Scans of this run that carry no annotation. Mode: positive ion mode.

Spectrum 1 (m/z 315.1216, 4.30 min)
peak,MZ,Abund
1,149.0575,1000
2,297.0795,372
3,289.0886,365
4,217.1207,359
5,140.0024,352
6,257.0752,331
7,313.2016,221
8,276.2581,166
9,270.0876,159
10,234.9059,131

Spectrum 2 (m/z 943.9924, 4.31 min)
peak,MZ,Abund
1,943.9944,1000
2,425.9401,312
3,460.0857,185
4,574.7546,169
5,493.2183,162
6,925.1562,162
7,730.9035,159
8,625.8967,153
9,650.3520,153
10,618.8591,149

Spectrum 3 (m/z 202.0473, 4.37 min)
peak,MZ,Abund
1,202.0478,1000
2,162.0134,587
3,150.1171,573
4,142.9725,461
5,191.0598,441
6,182.9938,427
7,160.0583,329
8,161.9729,315
9,176.9718,315
10,143.9964,294

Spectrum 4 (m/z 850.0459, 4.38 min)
peak,MZ,Abund
1,808.0029,1000
2,850.0491,566
3,808.9919,446
4,584.6920,343
5,299.9297,326
6,431.9558,326
7,543.9572,326
8,467.8882,320
9,167.9346,314
10,369.9857,309

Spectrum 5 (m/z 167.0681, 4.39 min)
peak,MZ,Abund
1,125.9865,1000
2,139.0378,831
3,105.0344,817
4,143.9965,817
5,93.0696,760
6,151.0092,760
7,84.9577,676
8,140.0448,648
9,126.0862,620
10,164.9722,578

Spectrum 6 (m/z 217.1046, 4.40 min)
peak,MZ,Abund
1,217.1038,1000
2,195.9573,323
3,191.9870,287
4,174.9650,256
5,115.9754,233
6,151.9347,202
7,181.1322,188
8,176.9296,170
9,170.0952,63

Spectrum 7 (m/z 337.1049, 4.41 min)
peak,MZ,Abund
1,337.1077,1000
2,135.0023,173
3,168.9563,133
4,175.1070,130
5,135.1156,128
6,121.0260,120
7,316.8962,108
8,331.2100,105
9,132.0459,103
10,311.9435,98

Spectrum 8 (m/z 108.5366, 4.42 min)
peak,MZ,Abund
1,98.5117,1000
2,98.0126,244
3,106.0310,244
4,97.5094,224
5,100.2512,122
6,98.4539,71

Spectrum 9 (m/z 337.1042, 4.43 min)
peak,MZ,Abund
1,337.1053,1000
2,151.1012,260
3,307.1237,227
4,208.9933,204
5,224.9050,204
6,226.9668,204
7,234.9272,201
8,190.1759,197
9,262.0137,190
10,208.9214,182

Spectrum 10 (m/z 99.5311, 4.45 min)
peak,MZ,Abund
1,90.5248,1000
2,97.0281,639
3,87.5033,380

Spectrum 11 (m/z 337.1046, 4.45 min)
peak,MZ,Abund
1,337.1032,1000
2,292.8594,242
3,331.2061,224
4,292.9581,210
5,331.2314,203
6,239.9540,189
7,301.1261,174
8,314.1452,167
9,136.0762,157
10,300.0887,139

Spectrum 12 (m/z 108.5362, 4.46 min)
peak,MZ,Abund
1,98.5121,1000
2,88.5085,288
3,98.0165,276
4,98.1681,168

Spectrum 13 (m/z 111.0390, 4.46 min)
peak,MZ,Abund
1,87.0031,1000
2,99.0149,535
3,88.0219,528
4,97.0309,528
5,100.0323,507
6,105.0180,465
7,96.0114,444

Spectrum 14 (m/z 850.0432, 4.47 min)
peak,MZ,Abund
1,808.0015,1000
2,361.2994,621
3,349.0301,533
4,249.9095,518
5,98.0224,467
6,632.6990,460
7,526.7041,453
8,594.0349,453
9,451.9562,445
10,747.8879,423

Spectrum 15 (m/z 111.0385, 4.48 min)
peak,MZ,Abund
1,88.0221,1000
2,97.0271,731
3,108.0673,328
4,91.0249,284

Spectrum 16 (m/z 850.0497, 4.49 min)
peak,MZ,Abund
1,807.9995,1000
2,247.9399,622
3,543.9444,563
4,451.9559,529
5,655.0911,529
6,125.0280,420
7,676.0411,420
8,723.1798,420
9,508.9447,403
10,396.2153,395

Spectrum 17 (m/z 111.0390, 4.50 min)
peak,MZ,Abund
1,88.0225,1000
2,87.0023,842
3,79.0166,460
4,97.0306,425
5,82.0206,230
6,98.8825,209
7,99.9389,187
8,79.0573,108
9,87.1003,108
10,96.0056,108

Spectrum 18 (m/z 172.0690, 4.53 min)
peak,MZ,Abund
1,132.0070,1000
2,90.8998,956
3,153.0565,956
4,153.0934,926
5,125.9879,897
6,101.0270,882
7,150.0132,868
8,138.9600,838
9,131.9299,794
10,127.0792,721

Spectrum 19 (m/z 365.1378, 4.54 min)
peak,MZ,Abund
1,365.1336,1000
2,203.0186,401
3,290.0562,401
4,307.0054,388
5,255.2140,350
6,341.2266,338
7,359.2430,331
8,331.2062,325
9,325.1990,312
10,279.1303,306

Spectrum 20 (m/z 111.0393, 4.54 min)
peak,MZ,Abund
1,88.0267,1000
2,99.0129,597
3,100.0303,575
4,87.0032,507
5,96.0088,500
6,97.0290,492
7,79.0166,455
8,100.0104,366
9,97.9948,321
10,99.0940,239

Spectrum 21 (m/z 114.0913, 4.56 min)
peak,MZ,Abund
1,114.0930,1000
2,80.0964,268
3,86.1068,142
4,112.0147,130
5,102.8898,39

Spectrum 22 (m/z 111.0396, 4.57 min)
peak,MZ,Abund
1,88.0221,1000
2,87.0075,517
3,100.0164,490
4,99.0122,430
5,98.0185,358
6,91.9109,159
7,89.0274,79

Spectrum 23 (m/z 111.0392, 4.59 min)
peak,MZ,Abund
1,97.0290,1000
2,79.0160,504
3,87.0039,504
4,99.0133,504
5,88.0219,459
6,100.0125,437
7,109.0200,422
8,78.0108,348

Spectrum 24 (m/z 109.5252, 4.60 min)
peak,MZ,Abund
1,98.5130,1000
2,98.4849,320
3,88.5123,299
4,89.5088,273
5,87.0031,244
6,97.5271,231
7,100.1716,181
8,100.6896,109
9,99.1179,93
10,98.5783,76

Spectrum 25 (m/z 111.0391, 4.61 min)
peak,MZ,Abund
1,88.0219,1000
2,99.0126,978
3,96.0095,506
4,97.0349,388
5,87.0020,382
6,94.0772,348
7,78.0002,332
8,79.0166,309
9,100.0284,287
10,108.0776,146

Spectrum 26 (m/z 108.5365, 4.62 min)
peak,MZ,Abund
1,87.0039,1000
2,97.0251,525
3,98.0185,453
4,77.9985,365
5,100.0860,358
6,90.9472,285
7,99.1040,124

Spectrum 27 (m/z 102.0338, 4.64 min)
peak,MZ,Abund
1,79.0173,1000
2,88.0231,852
3,94.8830,314
4,95.1252,273
5,97.0246,260
6,99.9111,238
7,100.0323,121

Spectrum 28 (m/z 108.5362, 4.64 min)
peak,MZ,Abund
1,87.0053,1000
2,86.0053,815
3,98.0263,704

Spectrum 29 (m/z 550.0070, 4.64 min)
peak,MZ,Abund
1,526.9866,1000
2,395.4819,411
3,531.5124,405
4,471.0927,393
5,161.0027,368
6,451.4999,350
7,284.9360,344
8,453.9448,344
9,98.9852,337
10,341.9356,331

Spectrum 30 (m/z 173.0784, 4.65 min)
peak,MZ,Abund
1,173.0804,1000
2,140.0377,573
3,126.0214,527
4,117.0719,519
5,149.9417,397
6,141.9545,344
7,132.0025,290
8,136.9472,229
9,163.1845,46

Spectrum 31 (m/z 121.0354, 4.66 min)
peak,MZ,Abund
1,88.0228,1000
2,97.0290,714
3,79.0158,517
4,101.0509,374
5,98.9833,231
6,89.1118,218
7,108.8913,75

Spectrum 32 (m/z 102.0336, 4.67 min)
peak,MZ,Abund
1,79.0160,1000
2,88.0220,580
3,97.0283,580
4,84.9595,504

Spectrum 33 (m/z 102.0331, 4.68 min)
peak,MZ,Abund
1,88.0227,1000
2,97.0258,618
3,79.0186,414
4,92.0406,293
5,84.9577,204
6,78.9565,199
7,78.9088,147
8,78.9318,136
9,99.9568,126

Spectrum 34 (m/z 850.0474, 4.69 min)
peak,MZ,Abund
1,807.9996,1000
2,675.9764,534
3,749.3948,446
4,276.9690,406
5,305.9787,406
6,664.6762,372
7,676.4183,372
8,807.7787,365
9,485.9475,351
10,371.9459,344

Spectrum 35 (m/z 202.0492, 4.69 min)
peak,MZ,Abund
1,202.0491,1000
2,101.1129,624
3,159.9702,453
4,180.9850,419
5,174.0930,393
6,157.0818,367
7,115.9774,162

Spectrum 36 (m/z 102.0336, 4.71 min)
peak,MZ,Abund
1,88.0224,1000
2,97.0293,575
3,79.0166,461
4,87.8868,148
5,88.0061,148
6,100.0292,130
7,91.0248,123
8,98.8567,116

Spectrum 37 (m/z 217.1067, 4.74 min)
peak,MZ,Abund
1,217.1054,1000
2,120.1287,537
3,194.9398,530
4,195.0202,418
5,194.9786,313
6,198.9628,306

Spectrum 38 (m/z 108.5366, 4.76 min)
peak,MZ,Abund
1,98.5123,1000
2,84.0020,522
3,89.5082,522
4,97.5094,426

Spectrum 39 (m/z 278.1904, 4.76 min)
peak,MZ,Abund
1,233.1313,1000
2,191.0844,923
3,205.0433,907
4,194.9844,831
5,118.0721,815
6,155.1072,815
7,243.0465,800
8,216.9392,769
9,244.0579,739
10,157.1067,692

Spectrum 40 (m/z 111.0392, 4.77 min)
peak,MZ,Abund
1,99.0137,1000
2,87.0045,987
3,86.9941,833
4,99.0584,513

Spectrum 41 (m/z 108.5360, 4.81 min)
peak,MZ,Abund
1,98.5123,1000
2,106.5412,287
3,82.7133,268
4,100.9929,233
5,97.5250,213
6,87.0037,209
7,95.5153,97
8,91.8556,89
9,98.0125,62

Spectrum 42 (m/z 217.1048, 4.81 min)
peak,MZ,Abund
1,217.1021,1000
2,158.9684,457
3,125.0990,330
4,183.1066,324
5,105.0302,266
6,133.9303,231
7,176.9399,225
8,169.9913,156

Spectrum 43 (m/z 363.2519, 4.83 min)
peak,MZ,Abund
1,363.2571,1000
2,173.0139,388
3,357.2337,333
4,175.0753,328
5,80.9975,284
6,214.0093,284
7,163.0702,279
8,325.0698,273
9,340.9291,257
10,248.8797,251

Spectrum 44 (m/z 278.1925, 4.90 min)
peak,MZ,Abund
1,278.1900,1000
2,175.1254,590
3,168.0839,581
4,174.0825,564
5,161.0886,556
6,237.0559,539
7,226.0633,521
8,239.0834,513
9,188.0517,504
10,115.0523,496

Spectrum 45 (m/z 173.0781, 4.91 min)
peak,MZ,Abund
1,173.0789,1000
2,154.0419,308
3,90.9756,294
4,137.1381,285
5,139.0725,271
6,149.9612,201
7,112.0821,196

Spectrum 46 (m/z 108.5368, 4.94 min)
peak,MZ,Abund
1,87.0047,1000
2,96.0075,717
3,95.0108,522
4,90.9472,496
5,99.0129,469
6,100.9870,389
7,89.9621,372

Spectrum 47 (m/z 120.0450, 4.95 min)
peak,MZ,Abund
1,84.9595,1000
2,97.0290,602
3,106.0350,551
4,102.9765,534
5,120.0416,534
6,109.0345,500
7,101.9522,491
8,107.8937,246

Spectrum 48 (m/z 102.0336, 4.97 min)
peak,MZ,Abund
1,97.0282,1000
2,88.0232,685
3,79.0183,487
4,93.9885,324
5,84.9632,315
6,90.9320,171
7,87.0353,153

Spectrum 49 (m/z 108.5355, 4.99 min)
peak,MZ,Abund
1,98.0165,1000
2,87.0018,952
3,97.9456,629
4,96.0114,548
5,97.9889,436

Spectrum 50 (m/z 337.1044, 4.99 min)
peak,MZ,Abund
1,337.1064,1000
2,296.9493,374
3,335.2233,360
4,240.2312,350
5,270.0353,340
6,278.1911,320
7,200.0440,301
8,125.0280,296
9,220.0304,296
10,216.9479,291

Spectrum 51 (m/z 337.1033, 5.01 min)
peak,MZ,Abund
1,337.1053,1000
2,133.9924,185
3,179.0405,172
4,236.9027,165
5,233.0539,162
6,331.2133,141
7,290.0221,138
8,115.8511,128
9,293.0295,121
10,241.0453,104

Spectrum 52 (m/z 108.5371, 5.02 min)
peak,MZ,Abund
1,98.5125,1000
2,99.5299,307
3,89.5082,295
4,87.0056,258
5,97.5153,246
6,100.9290,221
7,95.5114,160
8,88.5684,147
9,100.3965,49

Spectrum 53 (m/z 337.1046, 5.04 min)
peak,MZ,Abund
1,337.1023,1000
2,165.0180,183
3,335.1800,143
4,234.8997,136
5,296.9630,122
6,316.9632,117
7,335.2147,101
8,179.0113,96
9,240.9188,94
10,242.8791,94

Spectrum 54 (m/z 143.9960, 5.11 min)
peak,MZ,Abund
1,122.0182,1000
2,88.0230,672
3,121.9651,540
4,125.9875,531
5,111.8844,407
6,131.9843,89

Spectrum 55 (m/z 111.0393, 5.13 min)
peak,MZ,Abund
1,88.0229,1000
2,87.0042,558
3,99.0113,332
4,109.0180,290
5,108.0158,286
6,91.0288,267
7,97.0288,258
8,100.0324,106
9,105.8734,106
10,88.0734,101

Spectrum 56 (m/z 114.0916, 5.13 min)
peak,MZ,Abund
1,114.0927,1000
2,91.0136,164
3,97.0310,159
4,94.0435,124
5,97.0663,124
6,83.0972,33

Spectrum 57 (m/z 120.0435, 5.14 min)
peak,MZ,Abund
1,81.5244,1000
2,99.5300,718
3,99.3179,692
4,102.9665,680
5,84.9577,564
6,81.5603,205

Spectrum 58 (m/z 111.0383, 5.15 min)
peak,MZ,Abund
1,97.0278,1000
2,88.0237,915
3,99.0142,821
4,96.0095,585
5,98.0263,585
6,106.0289,585
7,99.0426,566
8,109.0366,519
9,90.0187,472
10,89.0105,387

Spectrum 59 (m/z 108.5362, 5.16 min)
peak,MZ,Abund
1,87.0020,1000
2,96.0095,971
3,99.9588,464
4,88.0174,420

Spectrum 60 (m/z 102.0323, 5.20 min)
peak,MZ,Abund
1,88.0230,1000
2,97.0270,514
3,79.0197,484
4,84.9595,260
5,99.0031,60

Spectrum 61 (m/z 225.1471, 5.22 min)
peak,MZ,Abund
1,225.1444,1000
2,97.9917,363
3,207.1381,335
4,144.0020,330
5,86.1013,286
6,90.9794,280
7,127.9772,264
8,105.0323,242
9,212.9782,242
10,161.9729,126

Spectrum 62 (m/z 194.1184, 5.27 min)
peak,MZ,Abund
1,175.9868,1000
2,140.9497,901
3,159.1166,873
4,173.0167,831
5,116.0011,817
6,169.9811,789
7,171.9880,704
8,169.9449,676
9,170.0252,662
10,176.9851,620

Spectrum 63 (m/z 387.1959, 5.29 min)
peak,MZ,Abund
1,331.1311,1000
2,387.1929,899
3,175.0166,390
4,275.8981,274
5,271.1178,251
6,332.1329,235
7,196.9771,228
8,181.0252,212
9,203.1008,205
10,333.1375,205

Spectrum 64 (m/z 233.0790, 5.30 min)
peak,MZ,Abund
1,228.1154,1000
2,217.1413,929
3,101.9884,914
4,221.1288,800
5,185.1190,714
6,173.0166,700
7,211.9293,643
8,187.9645,600
9,193.0019,600
10,127.0837,557

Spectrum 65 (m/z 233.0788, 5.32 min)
peak,MZ,Abund
1,233.0795,1000
2,177.0141,316
3,193.1179,310
4,171.1390,277
5,152.9754,264
6,143.9916,213

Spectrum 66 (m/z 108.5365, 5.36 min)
peak,MZ,Abund
1,98.5107,1000
2,98.0165,292
3,98.5644,64
4,89.1381,37

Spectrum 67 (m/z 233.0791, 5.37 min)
peak,MZ,Abund
1,211.0243,1000
2,189.0508,953
3,108.0651,922
4,150.9365,859
5,192.0171,781
6,193.0405,750
7,184.0791,625
8,176.0394,562
9,138.0615,484

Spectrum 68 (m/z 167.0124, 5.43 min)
peak,MZ,Abund
1,125.9851,1000
2,139.0431,647
3,84.9657,383
4,125.1035,352
5,120.9822,321
6,134.0408,316
7,127.1060,295
8,82.0421,228
9,124.0850,207
10,144.0035,202

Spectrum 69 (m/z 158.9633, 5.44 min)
peak,MZ,Abund
1,155.8433,1000
2,141.0510,620

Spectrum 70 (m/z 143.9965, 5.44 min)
peak,MZ,Abund
1,84.9629,1000
2,122.0209,937
3,125.9878,937
4,131.9682,712
5,108.9161,595
6,104.0424,504
7,121.9638,459
8,81.0690,450
9,102.9664,423
10,103.0390,378

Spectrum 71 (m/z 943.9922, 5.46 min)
peak,MZ,Abund
1,534.8842,1000
2,620.1855,812
3,773.9904,768
4,310.7473,739
5,285.0770,710
6,886.4656,666
7,596.7223,609
8,347.2386,594
9,350.2755,580
10,457.0591,580

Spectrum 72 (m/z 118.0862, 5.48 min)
peak,MZ,Abund
1,118.0868,1000
2,118.2731,47

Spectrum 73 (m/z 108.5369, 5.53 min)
peak,MZ,Abund
1,98.5119,1000
2,95.0090,279
3,89.5045,142
4,97.0075,71

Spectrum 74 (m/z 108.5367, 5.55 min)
peak,MZ,Abund
1,87.0050,1000
2,95.0070,684
3,96.0115,568
4,86.0054,516
5,99.0426,179

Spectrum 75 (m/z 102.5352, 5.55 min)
peak,MZ,Abund
1,88.0216,1000
2,100.0304,267
3,84.9614,208
4,79.0186,205
5,97.0285,201
6,79.0643,79
7,97.0643,49

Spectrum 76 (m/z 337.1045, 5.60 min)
peak,MZ,Abund
1,337.1089,1000
2,259.0010,341
3,293.9459,302
4,204.9323,296
5,277.2173,268
6,272.9967,262
7,331.2172,251
8,140.1460,246
9,308.9033,246
10,250.0354,229

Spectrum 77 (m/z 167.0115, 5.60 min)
peak,MZ,Abund
1,84.9605,1000
2,125.9908,682
3,144.0000,462
4,148.0103,417
5,151.0978,417
6,151.0123,371
7,124.0895,348
8,139.0538,348
9,121.0260,341
10,85.9630,311

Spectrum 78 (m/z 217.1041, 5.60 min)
peak,MZ,Abund
1,80.9492,1000
2,204.0539,428
3,115.9068,401
4,217.1069,395
5,135.9673,388
6,175.9525,374
7,97.9929,361
8,163.1338,361
9,160.9953,347
10,115.9989,272

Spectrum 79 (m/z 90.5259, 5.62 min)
peak,MZ,Abund
1,88.0230,1000
2,79.0184,317
3,84.0185,231
4,79.9898,226

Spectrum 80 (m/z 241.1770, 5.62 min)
peak,MZ,Abund
1,241.1769,1000
2,161.1062,447
3,158.9661,315
4,194.9844,310
5,199.9710,303
6,223.1258,303
7,133.1011,298
8,138.9155,202

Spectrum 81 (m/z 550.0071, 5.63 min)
peak,MZ,Abund
1,115.9570,1000
2,97.9889,613
3,520.0598,591
4,147.0661,555
5,519.0147,533
6,302.8294,474
7,245.9655,453
8,281.0334,431
9,131.0723,416
10,320.9113,409

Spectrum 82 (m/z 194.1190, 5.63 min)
peak,MZ,Abund
1,194.1168,1000
2,170.0977,541
3,175.0807,467
4,183.0825,451
5,161.9805,434
6,167.0700,418
7,186.9601,353
8,151.9788,303
9,170.1574,287
10,97.9909,205

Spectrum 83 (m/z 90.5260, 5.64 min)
peak,MZ,Abund
1,88.0224,1000
2,79.0186,301
3,88.0920,117
4,79.2465,112

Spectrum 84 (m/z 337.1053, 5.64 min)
peak,MZ,Abund
1,258.1410,1000
2,264.2389,981
3,229.1073,963
4,335.1797,925
5,161.0028,887
6,261.0590,830
7,314.9668,792
8,291.1847,774
9,238.9543,755
10,297.9986,736

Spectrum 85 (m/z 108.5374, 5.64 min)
peak,MZ,Abund
1,98.5117,1000
2,98.0126,439
3,100.1915,295
4,96.0523,259
5,102.8878,86

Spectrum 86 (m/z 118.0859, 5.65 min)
peak,MZ,Abund
1,118.0858,1000
2,86.0090,112

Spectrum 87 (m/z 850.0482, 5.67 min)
peak,MZ,Abund
1,808.0004,1000
2,809.0191,541
3,543.9803,275
4,245.9406,271
5,734.8975,271
6,807.3837,271
7,675.9838,251
8,357.0949,242
9,707.7806,242
10,840.7324,227

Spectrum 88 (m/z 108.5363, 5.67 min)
peak,MZ,Abund
1,98.5130,1000
2,89.5026,225
3,88.5105,203
4,98.8686,70
5,97.5153,52

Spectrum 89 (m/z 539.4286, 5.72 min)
peak,MZ,Abund
1,539.4274,1000
2,507.5008,440
3,395.4767,386
4,359.2469,380
5,404.4807,375
6,518.9858,375
7,480.4719,364
8,498.4855,364
9,441.9969,342
10,288.8657,332

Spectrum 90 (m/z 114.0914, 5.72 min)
peak,MZ,Abund
1,114.0895,1000
2,103.0088,56

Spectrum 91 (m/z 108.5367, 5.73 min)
peak,MZ,Abund
1,98.5118,1000
2,87.0041,404
3,97.5172,252
4,99.5318,145
5,100.9490,121
6,105.5014,121
7,89.5157,107
8,96.0075,101
9,98.7954,40

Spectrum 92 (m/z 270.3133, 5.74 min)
peak,MZ,Abund
1,270.3149,1000
2,80.9474,440
3,230.8890,431
4,214.0820,362
5,210.9896,276
6,246.9921,250
7,249.0961,241
8,222.7813,52

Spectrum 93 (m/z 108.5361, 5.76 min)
peak,MZ,Abund
1,98.5104,1000
2,87.0047,400
3,96.0075,335
4,97.5133,265

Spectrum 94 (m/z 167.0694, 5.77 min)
peak,MZ,Abund
1,125.9862,1000
2,95.0457,417
3,156.9572,351
4,144.0012,338
5,84.9595,331
6,107.0487,298
7,130.9289,265
8,139.0350,199
9,121.0238,146
10,151.0098,119

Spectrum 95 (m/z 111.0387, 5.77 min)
peak,MZ,Abund
1,87.0045,1000
2,99.0158,855
3,106.0350,797
4,98.9635,217

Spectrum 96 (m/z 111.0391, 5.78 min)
peak,MZ,Abund
1,87.0044,1000
2,99.0119,776
3,88.0242,539
4,97.0271,370
5,96.0067,320
6,111.0386,320
7,90.0036,205
8,93.9346,205
9,97.9319,187
10,108.8706,128

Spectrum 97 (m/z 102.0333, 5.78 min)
peak,MZ,Abund
1,88.0264,1000
2,79.0195,660
3,84.9614,224
4,90.0149,95

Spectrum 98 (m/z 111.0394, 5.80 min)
peak,MZ,Abund
1,99.0143,1000
2,87.0030,850
3,96.0075,720
4,88.0214,677
5,78.0002,624
6,97.0270,613
7,107.9908,505
8,98.8548,161
9,88.0397,151

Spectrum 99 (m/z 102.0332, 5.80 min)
peak,MZ,Abund
1,88.0226,1000
2,79.0160,777
3,97.0293,532
4,88.0547,90

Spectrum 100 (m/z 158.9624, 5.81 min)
peak,MZ,Abund
1,141.9628,1000
2,141.0889,409
3,129.9798,394
4,97.9673,386
5,112.9741,356
6,101.0050,333

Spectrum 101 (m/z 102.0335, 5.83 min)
peak,MZ,Abund
1,88.0229,1000
2,79.0162,853
3,97.0290,303
4,100.0323,221
5,88.0957,156
6,93.0599,117
7,75.0336,56

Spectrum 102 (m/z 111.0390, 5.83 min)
peak,MZ,Abund
1,96.0075,1000
2,97.0094,586
3,97.0312,586
4,77.9985,393
5,88.0043,379
6,99.0100,371
7,79.0184,322
8,111.0406,129
9,99.9111,121

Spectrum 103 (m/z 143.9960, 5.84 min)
peak,MZ,Abund
1,104.0242,1000
2,111.0362,986
3,122.0145,918
4,88.0229,753
5,84.9577,630
6,125.9857,630
7,121.9682,548
8,131.9637,548
9,90.9073,438
10,106.0473,274

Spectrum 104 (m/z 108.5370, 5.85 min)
peak,MZ,Abund
1,97.5114,1000
2,96.0095,605
3,98.5106,555
4,90.9453,370
5,99.2921,177

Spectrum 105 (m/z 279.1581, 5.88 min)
peak,MZ,Abund
1,149.0247,1000
2,219.1158,548
3,279.1556,540
4,233.1270,524
5,232.9722,508
6,178.9449,476
7,212.9986,476
8,167.0315,452
9,194.9845,437
10,152.1504,405

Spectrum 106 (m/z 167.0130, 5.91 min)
peak,MZ,Abund
1,121.0282,1000
2,89.0574,595
3,139.0388,585
4,151.0294,496
5,88.9505,469
6,125.9924,459
7,84.9595,432
8,149.9417,423
9,151.0099,414
10,123.0950,396

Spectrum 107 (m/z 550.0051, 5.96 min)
peak,MZ,Abund
1,526.9973,1000
2,371.9460,599
3,202.9648,576
4,391.9155,553
5,531.0110,515
6,95.0070,508
7,527.4901,492
8,531.5104,492
9,442.6939,462
10,494.2611,462

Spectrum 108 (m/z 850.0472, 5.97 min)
peak,MZ,Abund
1,807.9913,1000
2,742.2939,538
3,272.0517,529
4,390.2313,479
5,257.9464,471
6,554.7906,462
7,597.8839,445
8,681.9156,428
9,245.0062,412
10,377.9667,412

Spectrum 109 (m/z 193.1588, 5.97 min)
peak,MZ,Abund
1,193.1564,1000
2,119.0839,245
3,125.0548,242
4,151.1141,239
5,123.1160,229
6,86.0718,226
7,133.1058,226
8,151.0319,188
9,175.1497,188
10,151.9740,182

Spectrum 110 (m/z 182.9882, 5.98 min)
peak,MZ,Abund
1,159.9667,1000
2,162.0033,877
3,155.1048,670
4,143.9750,608
5,115.9647,577
6,146.1202,464
7,141.1598,423
8,141.9583,423
9,160.9701,309
10,169.9863,134

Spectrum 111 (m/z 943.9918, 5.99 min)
peak,MZ,Abund
1,943.9818,1000
2,461.1103,321
3,433.5233,311
4,436.9158,273
5,803.6996,268
6,540.8369,263
7,470.8170,258
8,626.8129,234
9,800.9686,230
10,793.8392,206

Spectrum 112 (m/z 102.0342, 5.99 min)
peak,MZ,Abund
1,99.5320,1000
2,90.5250,444
3,88.0249,438
4,79.0202,292

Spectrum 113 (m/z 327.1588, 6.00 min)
peak,MZ,Abund
1,327.1626,1000
2,137.0607,839
3,159.0063,423
4,215.0869,423
5,267.2660,409
6,285.2820,389
7,175.1624,362
8,159.0765,356
9,131.0701,335
10,132.0529,335

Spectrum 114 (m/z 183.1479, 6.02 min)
peak,MZ,Abund
1,159.9664,1000
2,113.9673,974
3,160.9699,565
4,141.9652,557
5,152.0596,557
6,144.0202,435
7,167.0108,417
8,110.0999,409
9,156.1400,400
10,143.9939,374

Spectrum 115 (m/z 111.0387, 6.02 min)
peak,MZ,Abund
1,99.0129,1000
2,79.0148,764
3,87.0038,722
4,91.0571,333
5,95.9491,333
6,88.0173,194

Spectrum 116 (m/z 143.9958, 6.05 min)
peak,MZ,Abund
1,84.9593,1000
2,125.9878,538
3,121.9637,529
4,88.0210,504
5,95.0495,454
6,103.0410,412

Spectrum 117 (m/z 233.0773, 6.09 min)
peak,MZ,Abund
1,125.0325,1000
2,179.1057,641
3,191.0955,624
4,209.1113,607
5,127.1084,496
6,165.0284,487
7,188.9662,461
8,159.0062,444
9,211.0158,350
10,150.9317,316

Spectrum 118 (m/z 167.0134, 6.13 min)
peak,MZ,Abund
1,125.9857,1000
2,151.0099,652
3,84.9590,645
4,144.0012,515
5,149.9417,420
6,149.9685,420
7,139.0361,406
8,95.0516,377

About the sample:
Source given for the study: Homo sapiens
Instrument: maXis
Preparation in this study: Products extracted in 50:50 ethanol/water, dried, resuspended with internal standards (fluconazole, amitriptyline); UPLC C18 column, maXis Q-TOF, positive ESI, data-dependent MS/MS, m/z 80-2000.
Material: personal beauty product
Method: UPLC-Q-TOF maXis positive mode
Title: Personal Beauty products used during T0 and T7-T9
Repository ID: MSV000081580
